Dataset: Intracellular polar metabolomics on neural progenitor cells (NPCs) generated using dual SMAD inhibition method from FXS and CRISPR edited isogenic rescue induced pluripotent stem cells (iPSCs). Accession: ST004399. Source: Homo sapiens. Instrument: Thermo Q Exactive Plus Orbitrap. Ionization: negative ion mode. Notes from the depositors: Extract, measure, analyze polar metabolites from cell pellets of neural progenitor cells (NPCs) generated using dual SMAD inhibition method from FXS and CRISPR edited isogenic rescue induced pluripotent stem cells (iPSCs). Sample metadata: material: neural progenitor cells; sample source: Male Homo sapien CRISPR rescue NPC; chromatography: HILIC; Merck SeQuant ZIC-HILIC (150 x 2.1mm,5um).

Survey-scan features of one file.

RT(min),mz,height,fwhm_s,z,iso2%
4.73,179.034,7.4e4,16,-,-
4.75,154.086,7.0e4,17,-,-
4.78,216.088,6.0e5,40,-,-
4.78,210.078,5.8e5,10,-,-
4.78,190.073,5.1e5,43,-,-
4.78,133.040,5.0e5,19,-,-
4.78,225.089,5.0e5,4,-,-
4.78,116.024,4.6e5,10,-,-
4.78,214.073,4.6e5,19,-,-
4.78,119.060,4.3e5,6,-,-
4.78,164.046,4.1e5,62,-,-
4.78,161.082,4.0e5,56,-,-
4.78,201.077,3.9e5,11,-,-
4.78,158.071,3.2e5,7,-,-
4.78,228.089,3.2e5,10,-,-
4.78,169.051,2.5e5,11,-,-
4.78,243.100,2.5e5,3,-,-
4.78,158.035,2.4e5,6,-,-
4.78,188.093,2.4e5,6,-,-
4.78,142.040,2.4e5,6,-,-
4.78,176.046,2.4e5,37,-,-
4.78,199.073,2.4e5,7,-,-
4.78,227.105,2.2e5,3,-,-
4.78,255.100,2.2e5,7,-,-
4.78,224.094,2.1e5,3,-,-
4.78,185.046,2.0e5,50,-,-
4.78,232.084,2.0e5,3,-,-
4.78,203.057,1.9e5,55,-,-
4.78,226.073,1.9e5,10,-,-
4.78,213.078,1.8e5,10,-,-
4.78,182.046,1.8e5,11,-,-
4.78,251.105,1.8e5,5,-,-
4.78,229.084,1.7e5,4,-,-
4.78,165.041,1.7e5,27,-,-
4.78,201.089,1.7e5,9,-,-
4.78,172.070,1.7e5,17,-,-
4.78,217.073,1.6e5,19,-,-
4.78,154.061,1.6e5,6,-,-
4.78,108.032,1.5e5,30,-,-
4.78,215.093,1.5e5,12,-,-
4.78,257.115,1.5e5,4,-,-
4.78,226.109,1.4e5,3,-,-
4.78,170.046,1.4e5,22,-,-
4.78,253.084,1.3e5,9,-,-
4.78,219.088,1.3e5,49,-,-
4.78,244.084,1.3e5,26,-,-
4.78,149.054,1.3e5,29,-,-
4.78,267.100,1.3e5,10,-,-
4.78,190.061,1.3e5,14,-,-
4.78,178.072,1.3e5,70,-,-
4.78,174.041,1.2e5,22,-,-
4.78,94.040,1.2e5,10,-,-
4.78,123.066,1.1e5,9,-,-
4.78,93.044,1.1e5,29,-,-
4.78,220.084,1.1e5,3,-,-
4.78,137.071,1.1e5,32,-,-
4.78,249.089,1.1e5,5,-,-
4.78,264.100,1.1e5,9,-,-
4.78,146.045,1.1e5,17,-,-
4.78,151.070,1.1e5,7,-,-
4.78,137.054,1.1e5,9,-,-
4.78,278.116,1.0e5,4,-,-
4.78,100.003,9.7e4,19,-,-
4.78,153.066,9.4e4,16,-,-
4.78,186.041,9.4e4,16,-,-
4.78,281.116,8.7e4,4,-,-
4.78,231.088,8.5e4,4,-,-
4.78,227.068,8.5e4,43,-,-
4.78,253.121,8.3e4,10,-,-
4.78,122.043,8.2e4,14,-,-
4.78,231.100,8.1e4,4,-,-
4.78,221.104,7.8e4,4,-,-
4.78,241.120,7.7e4,9,-,-
4.78,239.068,7.4e4,10,-,-
4.78,164.057,7.3e4,7,-,-
4.78,238.084,7.2e4,11,-,-
4.78,258.100,7.1e4,20,-,-
4.78,254.116,6.8e4,4,-,-
4.78,257.079,6.6e4,12,-,-
4.78,244.120,6.6e4,10,-,-
4.78,265.084,6.5e4,4,-,-
4.78,245.115,6.5e4,4,-,-
4.78,252.089,6.4e4,9,-,-
4.78,236.094,6.3e4,9,-,-
4.78,78.958,6.3e4,9,-,-
4.78,233.104,6.2e4,4,-,-
4.80,139.039,9.4e4,59,-,-
4.82,147.044,1.3e5,14,-,-
4.83,338.037,3.9e5,12,1,10
4.83,351.133,1.2e5,11,1,-
4.85,107.037,1.7e5,9,-,-
4.85,137.046,9.6e4,13,-,-
4.85,152.034,9.0e4,55,-,-
4.85,170.081,7.7e4,7,-,-
4.85,126.030,7.7e4,29,-,-
4.85,204.064,6.7e4,6,-,-
4.85,226.084,6.4e4,4,-,-
4.87,218.068,1.4e5,26,-,-
4.87,195.905,1.1e5,24,-,-
4.87,79.029,1.1e5,13,-,-
4.87,187.073,1.0e5,11,-,-
4.87,136.990,9.9e4,7,-,-
4.87,141.029,9.2e4,13,-,-
4.87,259.095,8.0e4,6,-,-
4.87,215.056,7.7e4,16,-,-
4.87,144.019,7.5e4,11,-,-
4.87,106.043,7.2e4,7,-,-
4.87,268.956,6.9e4,7,-,-
4.87,157.013,6.9e4,13,-,-
4.87,191.019,6.7e4,9,-,-
4.87,153.055,6.4e4,30,-,-
4.87,127.003,6.1e4,16,-,-
4.92,267.066,8.2e4,27,-,-
4.94,189.041,1.0e5,102,-,-
4.94,92.032,9.9e4,17,-,-
4.94,165.066,9.6e4,37,-,-
4.94,197.082,9.2e4,11,-,-
4.94,207.088,9.1e4,6,-,-
4.94,201.089,9.1e4,6,-,-
4.94,123.030,8.3e4,13,-,-
4.94,106.036,7.5e4,6,-,-
4.94,187.081,7.4e4,6,-,-
4.94,78.958,6.4e4,23,-,-
4.94,201.041,6.2e4,7,-,-
4.97,234.921,1.8e5,25,-,-
4.97,164.034,6.9e4,6,-,-
4.97,189.089,6.4e4,6,-,-
4.97,135.038,6.1e4,6,-,-
4.99,150.041,1.2e5,139,-,-
4.99,138.055,9.3e4,75,-,-
4.99,103.002,7.9e4,32,-,-
4.99,111.044,7.9e4,9,-,-
4.99,149.071,6.8e4,10,-,-
4.99,139.974,6.3e4,10,-,-
5.02,139.003,9.4e4,55,-,-
5.02,220.101,8.1e4,14,-,-
5.02,116.906,6.4e4,26,-,-
5.04,174.954,5.4e5,36,-,-
5.04,208.934,3.9e5,34,-,-
5.04,156.943,2.3e5,32,-,-
5.04,293.891,1.3e5,28,-,-
5.04,370.869,1.3e5,31,-,-
5.04,117.927,8.3e4,39,-,-
5.06,310.902,4.8e5,26,-,-
5.06,406.903,2.4e5,55,-,-
5.06,194.939,2.4e5,49,-,-
5.06,210.931,1.4e5,36,-,-
5.06,294.888,1.2e5,27,-,-
5.06,168.049,8.9e4,67,-,-
5.06,234.932,7.5e4,23,-,-
5.06,137.986,7.1e4,23,-,-
5.09,170.996,5.2e5,158,-,-
5.09,116.034,3.3e5,20,-,-
5.09,76.003,2.8e5,9,-,-
5.09,169.051,1.4e5,19,-,-
5.09,190.061,8.8e4,20,-,-
5.09,136.014,8.7e4,30,-,-
5.09,187.073,8.6e4,10,-,-
5.09,131.044,6.5e4,6,-,-
5.11,155.946,3.7e5,36,-,-
5.11,233.924,2.7e5,32,-,-
5.11,286.912,2.4e5,24,-,-
5.11,89.020,1.3e5,7,-,-
5.11,288.909,1.1e5,24,-,-
5.11,312.899,8.0e4,23,-,-
5.11,251.071,7.1e4,13,-,-
5.11,288.986,6.8e4,9,-,-
5.14,140.967,1.7e5,10,-,-
5.14,311.902,1.0e5,26,-,-
5.14,270.976,9.1e4,9,-,-
5.14,199.037,8.5e4,12,-,-
5.14,187.041,7.4e4,9,-,-
5.16,162.022,1.3e5,12,-,-
5.16,294.179,8.5e4,156,-,-
5.16,219.088,8.0e4,19,-,-
5.16,115.029,7.3e4,7,-,-
5.16,84.044,7.2e4,19,-,-
5.16,195.066,7.0e4,6,-,-
5.16,124.006,6.7e4,10,-,-
5.18,146.045,2.3e5,12,-,-
5.18,166.050,9.3e4,33,-,-
5.18,162.959,7.4e4,24,-,-
5.18,197.082,6.4e4,10,-,-
5.21,134.972,1.1e5,56,-,-
5.21,165.018,6.5e4,10,-,-
5.23,172.051,7.4e4,14,-,-
5.23,206.046,7.0e4,19,-,-
5.23,131.043,7.0e4,6,-,-
5.23,189.041,6.4e4,6,-,-
5.26,174.022,9.0e4,9,-,-
5.28,149.071,6.5e4,9,-,-
5.30,314.931,1.5e5,13,-,-
5.30,94.976,9.4e4,11,-,-
5.30,130.929,8.8e4,19,-,-
5.30,162.939,8.0e4,10,-,-
5.30,179.034,6.3e4,10,-,-
5.33,76.003,1.9e5,10,-,-
5.33,98.035,1.3e5,9,-,-
5.33,140.045,1.1e5,7,-,-
5.33,115.014,1.1e5,6,-,-
